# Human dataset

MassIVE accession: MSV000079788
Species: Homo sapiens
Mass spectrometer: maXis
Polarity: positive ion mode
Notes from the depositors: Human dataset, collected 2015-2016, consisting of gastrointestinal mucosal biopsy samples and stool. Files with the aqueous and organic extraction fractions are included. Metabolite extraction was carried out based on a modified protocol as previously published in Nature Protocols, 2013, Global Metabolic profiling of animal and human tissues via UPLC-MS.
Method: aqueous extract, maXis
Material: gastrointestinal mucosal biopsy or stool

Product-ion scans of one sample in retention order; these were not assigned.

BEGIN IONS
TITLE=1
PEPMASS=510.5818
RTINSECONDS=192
110.0714 100
136.0752 94
488.2814 91
175.1195 54
417.2437 48
304.1638 41
337.1943 39
266.1260 37
258.1039 35
185.1237 34
155.0820 32
248.1164 31
493.2493 31
102.0541 30
394.1834 30
287.1334 29
365.1920 29
209.1016 28
272.1255 27
269.1241 25
337.1568 24
157.1301 23
END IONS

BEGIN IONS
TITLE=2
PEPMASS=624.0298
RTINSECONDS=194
622.0283 100
540.0046 13
477.9874 5
558.0140 5
END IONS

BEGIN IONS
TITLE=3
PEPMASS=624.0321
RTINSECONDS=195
622.0282 100
540.0049 11
477.9869 5
558.0131 4
475.9931 3
END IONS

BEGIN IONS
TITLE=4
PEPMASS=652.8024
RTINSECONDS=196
129.1026 100
226.1162 60
622.0253 49
652.7982 46
130.0839 45
276.1513 39
389.2388 37
544.2228 29
258.1442 27
240.1357 26
531.2711 24
545.2001 24
415.1649 23
228.1049 22
319.1419 22
530.7528 20
227.1350 20
244.1275 20
147.1098 20
339.1653 20
245.0842 19
209.0886 19
END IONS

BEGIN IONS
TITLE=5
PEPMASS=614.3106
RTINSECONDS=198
131.1176 100
242.1488 95
556.3389 81
329.1834 70
225.1213 59
339.1965 41
328.1935 37
243.1516 36
200.1015 32
459.2841 32
213.0918 31
129.1023 31
155.0832 31
542.1684 30
101.0695 30
360.0916 29
183.1498 29
196.0552 29
245.0776 29
340.2012 29
211.1437 28
346.2065 28
END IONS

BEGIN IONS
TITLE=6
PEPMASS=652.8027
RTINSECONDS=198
129.1018 100
147.1150 39
652.7993 38
389.2349 36
215.1353 34
244.1259 33
622.0240 30
258.1412 28
226.1167 25
602.0147 23
544.2109 21
344.1259 21
360.1282 21
506.2290 20
318.1064 20
634.3123 18
258.0982 17
455.8954 17
460.1930 17
209.0956 16
531.2632 16
285.1430 16
END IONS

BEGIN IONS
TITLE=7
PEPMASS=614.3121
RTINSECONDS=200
242.1488 100
556.3404 73
131.1170 71
329.1798 71
339.2000 62
225.1223 55
155.0802 49
211.1434 40
218.1482 40
557.3432 39
173.0896 37
243.1476 36
197.1276 33
129.1025 32
539.3221 29
346.2046 29
183.1497 29
328.1982 28
208.0974 23
410.2373 23
431.1378 22
132.1182 22
END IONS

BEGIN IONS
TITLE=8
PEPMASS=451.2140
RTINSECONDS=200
451.2129 100
393.2063 26
183.1120 13
129.1011 9
120.0789 9
147.1118 8
394.2108 8
231.0979 7
266.1599 6
394.7114 6
410.1815 6
148.0555 5
412.4943 5
321.0326 5
434.6763 5
206.9667 5
346.1306 5
347.0087 5
368.1756 5
131.1015 5
156.0775 5
130.0577 5
END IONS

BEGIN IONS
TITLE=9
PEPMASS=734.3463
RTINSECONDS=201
316.1138 100
387.1493 74
227.0648 52
245.0766 49
288.1210 38
317.1159 32
349.2116 25
187.0723 19
622.0250 19
619.2496 18
258.1035 16
131.0025 14
520.1912 13
486.2146 12
159.0743 12
199.1078 11
358.1595 11
318.1138 11
472.2078 11
230.1468 11
248.1561 11
147.1096 11
END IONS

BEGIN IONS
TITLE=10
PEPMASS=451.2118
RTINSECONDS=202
451.2126 100
393.2056 26
129.1009 20
323.2244 19
394.2067 16
130.1053 13
56.0323 10
286.1791 10
179.0461 9
208.0820 9
276.0986 9
321.1360 9
331.2234 9
185.0230 8
402.1479 8
347.4129 8
137.0768 8
262.1136 8
310.0491 8
408.0122 8
273.9072 8
281.8926 8
END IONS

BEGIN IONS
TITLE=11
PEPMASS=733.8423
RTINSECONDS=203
316.1115 100
227.0641 63
387.1469 49
245.0762 44
248.1570 34
644.0148 26
388.1470 20
187.0703 19
258.1050 19
286.1019 19
349.2074 19
345.1353 18
288.1189 17
317.1136 17
147.1118 17
520.1889 17
622.0256 17
217.0783 16
274.0980 16
284.1794 15
275.2098 14
486.2100 14
END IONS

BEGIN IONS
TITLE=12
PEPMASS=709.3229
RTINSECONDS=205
244.1286 100
147.0750 36
245.1318 17
241.0812 16
388.1267 13
130.0506 13
227.1021 13
258.1419 9
246.1312 9
540.6238 8
369.1794 8
689.2817 8
256.0815 7
349.1585 7
588.2788 7
231.0193 7
351.1733 7
521.2725 7
208.0762 7
300.1422 7
493.0506 7
602.0076 7
END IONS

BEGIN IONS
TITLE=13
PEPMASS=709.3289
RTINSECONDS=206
244.1288 100
147.0766 33
622.0198 19
388.1252 13
259.0952 13
132.0535 10
289.1867 10
489.6927 9
607.8093 9
542.2447 9
582.9986 9
565.8248 9
588.2644 8
384.0963 8
441.0898 8
566.2178 8
638.7662 8
231.0949 8
554.6186 8
182.1028 8
211.1420 8
436.7285 8
END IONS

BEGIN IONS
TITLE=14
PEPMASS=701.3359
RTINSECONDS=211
244.1642 100
286.1364 92
464.7274 78
546.2624 76
284.1212 74
415.2253 72
383.1883 66
373.1704 64
244.1269 62
355.1643 56
326.0952 53
361.1347 47
465.2310 47
285.1227 45
171.0751 45
173.0555 41
201.1236 40
211.0729 40
265.0763 40
412.1776 39
685.2922 39
226.1560 39
END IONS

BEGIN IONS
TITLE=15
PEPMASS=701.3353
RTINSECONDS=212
284.1250 100
244.1649 99
213.0866 77
383.1906 65
355.1629 64
546.2683 60
464.7295 60
456.2088 60
286.1394 57
355.1931 51
373.1687 48
171.0753 45
547.2672 44
415.2274 44
173.0559 43
438.2068 42
229.0775 41
298.1369 40
258.1426 38
201.1238 37
274.1019 37
259.1458 36
END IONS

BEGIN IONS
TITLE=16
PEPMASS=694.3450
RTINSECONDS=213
227.0664 100
316.1118 90
387.1498 57
288.1171 50
187.0708 44
217.0839 41
245.0739 40
129.1021 36
622.0302 29
517.3304 26
286.1065 26
215.1000 25
317.1147 25
189.0835 24
388.1539 23
688.3222 23
159.0764 22
169.0973 21
314.1663 21
650.9905 21
171.1140 20
102.0509 19
END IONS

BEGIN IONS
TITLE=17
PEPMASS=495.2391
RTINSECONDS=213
495.2383 100
129.1025 27
438.2314 20
437.2373 18
463.2245 15
199.9637 12
130.0794 11
440.7304 11
234.1272 10
276.1086 10
475.8603 10
184.0717 10
233.0900 10
276.1383 10
227.0617 9
299.1294 9
227.1217 9
384.0846 9
344.1895 9
358.2311 9
420.2385 9
491.2029 9
END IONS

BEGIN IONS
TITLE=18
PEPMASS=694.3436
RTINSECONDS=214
245.0756 100
316.1111 96
227.0613 55
602.0270 53
288.1185 41
373.1298 41
387.1497 39
129.1031 37
185.0925 36
622.0157 36
692.2678 35
258.1026 34
189.0927 34
317.1142 34
651.5044 30
143.1177 30
540.0040 29
484.1868 29
298.0955 28
276.1523 28
523.2829 27
112.0872 27
END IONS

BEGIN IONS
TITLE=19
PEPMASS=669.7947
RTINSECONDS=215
316.1134 100
622.0275 95
387.1476 79
227.0660 54
187.0708 37
623.0280 34
245.0735 33
288.1172 26
120.0686 24
250.0874 23
601.2479 22
317.1194 21
244.1658 21
522.2682 21
318.1187 21
217.0814 20
502.1734 20
203.1015 19
129.1025 19
215.1373 19
650.7426 19
258.1082 18
END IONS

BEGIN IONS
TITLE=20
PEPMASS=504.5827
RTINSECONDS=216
129.1021 100
171.0756 56
219.0785 43
147.1108 39
230.1516 32
245.0775 27
310.1718 25
102.0557 25
261.0876 23
407.1865 22
199.0716 21
242.1849 21
181.0573 20
104.0544 20
130.1078 20
434.1936 19
114.0541 19
224.1784 19
130.0846 17
447.7633 17
233.0899 17
195.1166 16
END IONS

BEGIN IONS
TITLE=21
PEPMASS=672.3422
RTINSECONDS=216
201.1227 100
316.1142 65
189.1234 60
129.1006 51
186.1233 44
244.0893 42
245.0730 41
185.1247 37
592.7815 36
187.0736 35
183.1435 33
383.1867 33
102.0565 33
664.0015 32
298.1429 32
285.1894 31
508.2596 30
464.7359 30
288.1385 29
203.0995 28
288.1161 27
388.1545 27
END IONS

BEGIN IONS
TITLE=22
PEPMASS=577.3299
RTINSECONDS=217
129.1026 100
577.3277 63
185.1650 56
284.1226 44
427.7390 44
568.8239 44
521.2939 40
185.0937 35
451.2306 35
428.2349 34
471.2391 32
169.0962 29
412.2164 29
563.3273 28
468.2656 27
141.1001 27
477.2701 27
341.1907 25
186.1686 25
216.0960 25
157.0972 24
213.1570 24
END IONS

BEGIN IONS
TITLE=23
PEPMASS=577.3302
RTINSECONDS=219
129.1026 100
577.3280 77
427.7416 47
528.3030 40
185.1628 39
284.1244 38
413.2173 37
169.0953 34
244.1303 33
201.1221 31
171.1144 31
110.0714 31
139.0833 29
210.1664 28
419.7395 27
228.1683 27
468.2641 27
533.8320 27
185.0887 26
471.2500 26
216.0942 25
531.2573 25
END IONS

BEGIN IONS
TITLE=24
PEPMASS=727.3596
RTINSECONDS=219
339.1976 100
556.3422 72
450.2319 57
727.3646 49
209.0887 40
329.1846 40
199.1089 40
557.3423 38
242.1519 35
183.1498 33
521.2754 32
147.1113 31
181.0990 31
542.1640 31
129.1005 29
313.1831 27
322.1704 26
218.1482 23
539.3277 22
422.2414 22
294.1734 22
410.2324 21
END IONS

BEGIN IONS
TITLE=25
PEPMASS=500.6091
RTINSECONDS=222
129.1032 100
185.1643 71
188.0696 71
157.0981 53
213.1566 37
205.0977 33
284.1181 32
173.1294 30
102.0547 30
141.1012 29
159.0907 29
185.0929 29
276.1264 27
186.1680 25
226.1205 22
475.2696 22
186.1237 20
216.0975 18
209.0945 18
212.1373 17
244.1286 17
130.1042 16
END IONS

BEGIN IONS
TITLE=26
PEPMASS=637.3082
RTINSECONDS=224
129.1011 100
240.1299 46
213.0874 46
244.1257 39
637.2996 36
602.0160 35
344.1276 33
241.1349 31
226.1158 29
585.2432 23
147.1140 22
197.1290 21
216.1298 20
245.1328 20
573.2483 20
185.0902 19
373.1701 19
217.1133 19
247.0767 19
227.0988 19
415.1692 19
375.1662 18
END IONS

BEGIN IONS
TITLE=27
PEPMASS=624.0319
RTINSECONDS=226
622.0288 100
540.0044 12
477.9876 5
558.0156 4
END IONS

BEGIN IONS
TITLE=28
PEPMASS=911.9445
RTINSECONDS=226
316.1105 100
387.1494 67
911.9506 57
486.2044 24
227.0656 19
147.1159 18
138.0549 18
735.3812 18
389.1601 18
126.0549 16
596.7762 16
789.9163 16
388.1529 16
169.1448 15
375.2321 15
500.2557 15
547.6014 14
672.7821 14
498.0931 14
908.1302 14
910.2005 14
203.0658 14
END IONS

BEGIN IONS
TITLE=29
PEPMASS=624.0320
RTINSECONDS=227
622.0289 100
540.0036 12
477.9873 6
558.0159 4
393.9698 3
END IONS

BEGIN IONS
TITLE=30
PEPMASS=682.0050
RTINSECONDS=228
159.0905 100
622.0272 79
110.0713 35
258.1214 28
634.6442 27
682.0000 27
130.0643 24
186.1249 22
175.1185 20
129.1012 19
187.0837 18
115.0898 18
230.1227 18
488.2779 17
266.1256 17
622.3040 16
329.1451 16
209.1045 15
227.0749 15
227.1015 15
132.0798 15
477.9890 15
END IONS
